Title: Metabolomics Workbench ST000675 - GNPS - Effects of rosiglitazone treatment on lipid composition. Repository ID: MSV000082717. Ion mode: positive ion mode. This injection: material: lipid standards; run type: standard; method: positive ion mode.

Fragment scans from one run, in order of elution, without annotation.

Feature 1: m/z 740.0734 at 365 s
# +++ (over 33%)
556.505, 680.497
# ++ (8 to 33%)
681.497
# + (up to 8%)
146.981, 516.515, 557.507, 740.073

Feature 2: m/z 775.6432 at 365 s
# +++ (over 33%)
717.590
# ++ (8 to 33%)
184.073, 775.643

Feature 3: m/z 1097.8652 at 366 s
# +++ (over 33%)
739.570, 1097.862
# ++ (8 to 33%)
680.496
# + (up to 8%)
556.508, 740.570

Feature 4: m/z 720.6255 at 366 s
# +++ (over 33%)
184.074, 185.076, 186.078
# + (up to 8%)
124.999, 187.079, 702.591, 717.594

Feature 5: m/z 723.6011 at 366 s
# +++ (over 33%)
664.530, 723.596
# ++ (8 to 33%)
540.529
# + (up to 8%)
510.534, 516.516

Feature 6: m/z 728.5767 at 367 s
# +++ (over 33%)
717.593
# ++ (8 to 33%)
184.074, 556.509, 680.499, 728.578
# + (up to 8%)
534.527, 718.599

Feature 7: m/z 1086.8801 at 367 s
# +++ (over 33%)
717.590, 739.571
# ++ (8 to 33%)
184.073, 680.499, 740.575
# + (up to 8%)
556.513, 680.516, 820.101, 1069.673

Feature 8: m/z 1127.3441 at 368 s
# +++ (over 33%)
739.571, 740.581, 1127.353
# ++ (8 to 33%)
680.490, 681.485, 1095.859
# + (up to 8%)
104.107, 556.506, 557.494, 680.479, 680.505

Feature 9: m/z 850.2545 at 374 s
# +++ (over 33%)
850.247
# ++ (8 to 33%)
281.050, 355.073, 371.105, 429.087, 445.118, 815.216
# + (up to 8%)
221.083, 223.066, 297.077, 341.023, 355.057, 371.091, 415.033, 503.110, 577.128, 788.016, 815.180

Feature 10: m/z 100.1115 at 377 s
# +++ (over 33%)
55.059, 83.091, 100.114
# ++ (8 to 33%)
59.066
# + (up to 8%)
53.044, 59.055

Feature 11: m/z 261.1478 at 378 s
# +++ (over 33%)
98.976, 158.996, 201.061
# ++ (8 to 33%)
159.998, 160.037
# + (up to 8%)
59.060

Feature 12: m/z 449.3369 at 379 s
# +++ (over 33%)
449.338
# ++ (8 to 33%)
59.063

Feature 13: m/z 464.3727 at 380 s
# +++ (over 33%)
341.014, 464.377
# ++ (8 to 33%)
74.098, 223.064, 343.014, 417.336, 429.081, 431.091, 447.122, 447.143
# + (up to 8%)
137.003, 147.064, 165.035, 321.191, 380.191, 417.317, 429.091, 447.100

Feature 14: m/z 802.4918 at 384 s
# +++ (over 33%)
715.446, 802.496
# ++ (8 to 33%)
445.212, 532.233, 579.534, 715.466
# + (up to 8%)
223.968, 715.487

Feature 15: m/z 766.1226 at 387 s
# +++ (over 33%)
580.537
# ++ (8 to 33%)
579.534, 581.538
# + (up to 8%)
327.294, 328.299

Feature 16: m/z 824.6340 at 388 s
# +++ (over 33%)
824.639
# ++ (8 to 33%)
579.521, 579.553
# + (up to 8%)
74.100, 74.108, 554.211, 807.473

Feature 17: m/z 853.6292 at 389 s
# +++ (over 33%)
790.510, 795.511, 853.626
# ++ (8 to 33%)
103.089, 272.982, 579.531, 793.488, 795.533
# + (up to 8%)
274.983, 730.417, 793.514, 817.432

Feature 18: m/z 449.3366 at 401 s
# +++ (over 33%)
59.063, 449.337
# + (up to 8%)
389.016

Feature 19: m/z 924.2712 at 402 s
# +++ (over 33%)
924.269
# ++ (8 to 33%)
341.018, 355.071, 371.100, 429.090, 445.120, 889.232
# + (up to 8%)
207.033, 221.085, 223.065, 267.000, 281.050, 297.081, 415.038, 503.111, 519.136, 593.158, 651.153

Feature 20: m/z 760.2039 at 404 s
# +++ (over 33%)
355.068, 371.103, 760.197
# ++ (8 to 33%)
223.064, 266.998, 281.054, 297.068, 341.018, 429.086, 445.125
# + (up to 8%)
266.990, 355.100, 447.092

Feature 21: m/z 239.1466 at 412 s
# +++ (over 33%)
105.034, 163.074, 170.082, 197.094
# ++ (8 to 33%)
59.053, 84.086, 105.050, 110.022, 133.091, 154.094, 222.101, 222.144
# + (up to 8%)
77.046, 127.050

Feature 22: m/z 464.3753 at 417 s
# +++ (over 33%)
74.098, 429.089, 447.120, 464.376
# ++ (8 to 33%)
207.027, 343.011, 343.023, 417.312, 431.062, 431.088
# + (up to 8%)
73.053, 74.105, 147.059

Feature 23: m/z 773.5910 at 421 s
# +++ (over 33%)
762.595
# ++ (8 to 33%)
184.073, 601.516, 725.509, 773.594
# + (up to 8%)
492.348, 579.533, 763.595

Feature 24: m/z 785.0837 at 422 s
# +++ (over 33%)
579.533, 601.514, 725.507
# ++ (8 to 33%)
146.981, 726.513, 785.083
# + (up to 8%)
455.251, 580.537, 602.517

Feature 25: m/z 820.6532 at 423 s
# +++ (over 33%)
762.601
# ++ (8 to 33%)
184.073, 820.652

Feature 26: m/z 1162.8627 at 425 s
# +++ (over 33%)
610.580, 611.589, 1162.872
# ++ (8 to 33%)
492.339, 534.519, 552.535
# + (up to 8%)
59.064, 534.541, 611.635, 781.564

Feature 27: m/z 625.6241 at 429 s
# +++ (over 33%)
264.271, 534.522, 625.619
# ++ (8 to 33%)
74.102, 516.516, 552.526, 552.550
# + (up to 8%)
59.065

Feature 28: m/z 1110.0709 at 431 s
# +++ (over 33%)
558.547, 579.536, 742.530, 1110.064

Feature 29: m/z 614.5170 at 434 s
# +++ (over 33%)
614.522
# ++ (8 to 33%)
100.113, 281.018, 549.330, 563.349, 579.376
# + (up to 8%)
252.979, 267.001, 295.032, 297.010, 309.083, 521.249, 524.365, 551.310, 561.349, 581.346, 597.376, 597.407

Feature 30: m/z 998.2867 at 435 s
# +++ (over 33%)
998.283
# ++ (8 to 33%)
355.069, 371.100, 429.090, 445.116
# + (up to 8%)
221.085, 223.072, 265.032, 267.000, 281.051, 297.084, 341.021, 445.137, 503.097, 503.116, 519.135, 963.249, 963.276

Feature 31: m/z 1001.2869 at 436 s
# +++ (over 33%)
1001.288
# ++ (8 to 33%)
355.077, 356.072, 358.073, 371.105, 372.103, 448.113
# + (up to 8%)
281.046, 297.080, 341.032, 373.118, 374.105, 431.092, 445.124, 446.114, 447.129, 505.111, 966.258

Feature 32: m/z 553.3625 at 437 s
# +++ (over 33%)
553.370
# ++ (8 to 33%)
264.262, 535.531
# + (up to 8%)
147.059, 181.017, 252.264, 265.270, 282.276, 283.281, 313.175, 313.196, 356.066, 389.935, 472.054, 493.088, 517.509, 534.524

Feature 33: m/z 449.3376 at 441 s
# +++ (over 33%)
59.064, 449.340

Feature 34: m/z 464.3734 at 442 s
# +++ (over 33%)
74.097, 429.101, 431.080, 447.120, 464.373
# ++ (8 to 33%)
207.039, 223.066, 341.016, 447.094

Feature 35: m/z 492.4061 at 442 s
# +++ (over 33%)
102.128, 363.173, 419.237, 475.295, 492.401
# ++ (8 to 33%)
251.048, 307.108, 369.017, 475.319
# + (up to 8%)
100.116, 101.107, 383.011, 383.042, 397.093, 399.054, 409.216, 411.095, 457.169

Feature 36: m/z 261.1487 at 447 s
# +++ (over 33%)
98.976, 99.981, 140.000, 141.004, 159.033, 201.102, 244.158
# ++ (8 to 33%)
140.963, 159.007, 200.932, 201.059
# + (up to 8%)
159.973

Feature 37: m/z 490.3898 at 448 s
# +++ (over 33%)
100.114, 490.390
# ++ (8 to 33%)
83.087
# + (up to 8%)
149.026, 318.110

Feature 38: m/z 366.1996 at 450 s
# +++ (over 33%)
88.116, 201.042, 279.092
# ++ (8 to 33%)
296.919, 306.044
# + (up to 8%)
204.054

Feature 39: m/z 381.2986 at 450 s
# +++ (over 33%)
381.300
# ++ (8 to 33%)
260.957, 277.034
# + (up to 8%)
88.112, 172.944, 214.985, 216.940, 320.976

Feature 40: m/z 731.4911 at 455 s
# +++ (over 33%)
731.493
# ++ (8 to 33%)
69.048, 663.460
# + (up to 8%)
479.198, 495.252, 663.484

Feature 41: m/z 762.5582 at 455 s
# +++ (over 33%)
762.562
# ++ (8 to 33%)
184.073, 663.459
# + (up to 8%)
100.113, 100.121, 551.323

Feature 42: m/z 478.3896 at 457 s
# +++ (over 33%)
88.114, 478.389
# ++ (8 to 33%)
281.061

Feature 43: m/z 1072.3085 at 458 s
# +++ (over 33%)
1072.308
# ++ (8 to 33%)
355.070, 371.101, 429.088, 445.119, 1037.270
# + (up to 8%)
221.084, 223.064, 266.998, 281.051, 297.084, 341.017, 415.039, 503.108, 519.139, 577.126, 799.179, 1021.249

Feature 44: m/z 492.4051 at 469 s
# +++ (over 33%)
102.128, 363.176, 475.300, 492.410
# ++ (8 to 33%)
251.044, 307.106, 369.019, 383.022, 411.095, 419.227, 475.181
# + (up to 8%)
60.086, 88.115, 101.081, 397.071, 399.064, 432.246, 457.335

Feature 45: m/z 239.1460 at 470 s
# +++ (over 33%)
163.075, 239.142
# ++ (8 to 33%)
105.034, 127.051, 155.044, 170.079, 197.094
# + (up to 8%)
59.051, 77.038, 84.084, 85.083, 98.976, 110.028, 126.093, 154.082, 169.110, 180.977, 220.915

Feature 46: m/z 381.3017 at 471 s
# +++ (over 33%)
88.115, 172.943, 260.962, 296.159
# ++ (8 to 33%)
154.928, 214.958, 216.982, 251.050, 260.918, 280.109, 339.199, 364.319
# + (up to 8%)
112.928

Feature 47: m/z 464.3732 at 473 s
# +++ (over 33%)
74.098, 431.099, 447.118, 464.372
# ++ (8 to 33%)
147.067, 149.064, 207.041, 223.079, 326.989, 340.998, 341.024, 342.023, 343.020, 429.088
# + (up to 8%)
127.088, 431.069

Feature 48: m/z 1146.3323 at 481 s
# +++ (over 33%)
1146.326
# ++ (8 to 33%)
355.070, 371.101, 429.088, 445.120, 1111.287
# + (up to 8%)
221.085, 266.997, 281.051, 297.085, 341.018, 415.035, 503.108, 519.140, 577.124, 593.157, 815.218, 1095.260

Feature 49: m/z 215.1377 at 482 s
# +++ (over 33%)
113.951, 154.979
# ++ (8 to 33%)
69.964, 174.010, 179.059
# + (up to 8%)
67.056, 71.945, 89.033, 114.948, 131.092, 131.958, 131.971, 173.133

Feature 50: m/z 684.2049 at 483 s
# +++ (over 33%)
684.205
# ++ (8 to 33%)
341.019, 355.069, 429.090
# + (up to 8%)
73.048, 147.065, 207.031, 221.083, 266.997, 281.054, 295.111, 324.987, 400.991, 475.003, 651.131, 681.974

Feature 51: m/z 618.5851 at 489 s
# +++ (over 33%)
88.114, 618.590
# ++ (8 to 33%)
88.078, 583.374
# + (up to 8%)
88.089

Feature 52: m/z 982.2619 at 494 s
# +++ (over 33%)
982.254
# ++ (8 to 33%)
355.070, 371.102, 429.088, 445.121
# + (up to 8%)
207.028, 223.064, 267.000, 281.053, 297.088, 341.020, 415.023, 503.104, 519.121, 519.146, 922.388

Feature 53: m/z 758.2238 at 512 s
# +++ (over 33%)
758.221
# ++ (8 to 33%)
281.051, 341.018, 429.088, 503.108
# + (up to 8%)
147.066, 207.032, 221.084, 266.999, 295.103, 326.965, 355.070, 415.035, 474.999, 741.188

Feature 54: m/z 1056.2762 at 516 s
# +++ (over 33%)
1056.279
# ++ (8 to 33%)
355.070, 371.101, 429.092, 445.120
# + (up to 8%)
223.066, 266.997, 281.051, 297.081, 341.016, 415.042, 503.111, 519.140, 593.161, 667.203

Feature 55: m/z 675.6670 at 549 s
# +++ (over 33%)
360.353, 640.629
# ++ (8 to 33%)
675.664
# + (up to 8%)
658.640

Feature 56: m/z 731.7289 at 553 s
# +++ (over 33%)
731.725
# ++ (8 to 33%)
74.099
# + (up to 8%)
73.039, 671.669

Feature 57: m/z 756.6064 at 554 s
# +++ (over 33%)
696.585, 756.607
# ++ (8 to 33%)
337.239
# + (up to 8%)
355.251, 360.351, 397.292, 416.298, 633.546, 636.537

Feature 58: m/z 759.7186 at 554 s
# +++ (over 33%)
100.116, 102.094, 102.129, 337.244, 640.638, 658.634, 696.577, 696.607, 699.596
# ++ (8 to 33%)
101.113, 338.246, 340.258, 360.352, 397.291, 416.313, 641.636, 696.532, 697.592

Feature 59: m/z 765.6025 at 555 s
# +++ (over 33%)
680.623, 765.596
# ++ (8 to 33%)
580.540
# + (up to 8%)
107.968, 344.258, 579.543, 683.626, 703.590, 703.612

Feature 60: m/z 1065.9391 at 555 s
# +++ (over 33%)
391.286, 640.637, 675.667, 1065.934
# ++ (8 to 33%)
113.136, 149.024, 279.165, 640.605
# + (up to 8%)
167.036, 408.327, 675.708

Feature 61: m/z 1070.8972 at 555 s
# +++ (over 33%)
413.267, 680.623, 1070.895
# + (up to 8%)
663.466

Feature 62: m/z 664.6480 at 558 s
# +++ (over 33%)
664.651
# ++ (8 to 33%)
629.539
# + (up to 8%)
124.973, 377.261, 440.210, 495.264, 496.269, 551.331, 552.332, 608.398, 646.567, 646.646, 647.544

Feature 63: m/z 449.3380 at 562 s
# +++ (over 33%)
59.062, 449.338
# ++ (8 to 33%)
345.012
# + (up to 8%)
284.972

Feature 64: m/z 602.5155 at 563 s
# +++ (over 33%)
88.114, 602.517
# + (up to 8%)
212.115, 272.936, 417.273, 525.232, 537.283

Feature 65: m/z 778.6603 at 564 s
# +++ (over 33%)
743.624, 778.660
# ++ (8 to 33%)
221.048, 473.330, 725.616, 761.629
# + (up to 8%)
193.017, 209.011, 237.042, 461.295, 489.323, 491.341, 579.538, 713.571, 731.572

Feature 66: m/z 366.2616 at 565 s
# +++ (over 33%)
88.113, 279.094
# ++ (8 to 33%)
201.049, 331.942, 366.264
# + (up to 8%)
116.149, 209.937, 211.199

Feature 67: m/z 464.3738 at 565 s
# +++ (over 33%)
74.099, 464.377
# ++ (8 to 33%)
341.014, 341.032, 343.003, 417.326, 429.075, 429.098, 431.096, 447.100, 447.125

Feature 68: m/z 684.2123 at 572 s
# +++ (over 33%)
221.085, 341.022, 429.092
# ++ (8 to 33%)
207.030, 281.047, 325.113, 341.000, 355.072, 355.087, 400.988, 439.368, 445.108, 445.125, 563.078, 580.005
# + (up to 8%)
225.043, 519.894, 561.888

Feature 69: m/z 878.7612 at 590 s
# +++ (over 33%)
355.070, 371.102, 878.752
# ++ (8 to 33%)
266.999, 281.050, 341.020, 356.070, 372.101, 429.089, 445.117
# + (up to 8%)
207.032, 223.061, 282.050, 297.078, 342.018, 430.091, 446.117, 843.702

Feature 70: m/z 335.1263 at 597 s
# +++ (over 33%)
335.127
# ++ (8 to 33%)
256.973
# + (up to 8%)
62.987, 84.088, 88.116, 107.962, 133.983, 205.912, 216.954, 230.843, 232.940, 256.933, 274.897, 274.913, 274.931, 275.082, 276.905, 277.145

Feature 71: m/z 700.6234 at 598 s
# +++ (over 33%)
413.307, 580.539, 602.523, 683.602, 700.628
# ++ (8 to 33%)
143.016
# + (up to 8%)
115.021, 120.969, 161.026, 253.251, 427.298, 431.319, 683.546, 698.264

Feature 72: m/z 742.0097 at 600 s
# +++ (over 33%)
742.009
# ++ (8 to 33%)
577.855, 659.927
# + (up to 8%)
576.010, 576.831, 576.861, 658.926

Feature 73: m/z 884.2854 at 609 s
# +++ (over 33%)
884.285
# ++ (8 to 33%)
579.824, 580.830, 581.838, 611.880, 612.885
# + (up to 8%)
578.820, 582.836, 609.864, 610.874, 613.893

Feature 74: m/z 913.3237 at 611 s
# +++ (over 33%)
913.319
# ++ (8 to 33%)
608.854, 612.886
# + (up to 8%)
607.853, 607.886, 609.856, 611.877, 613.896, 834.537, 853.317, 896.293
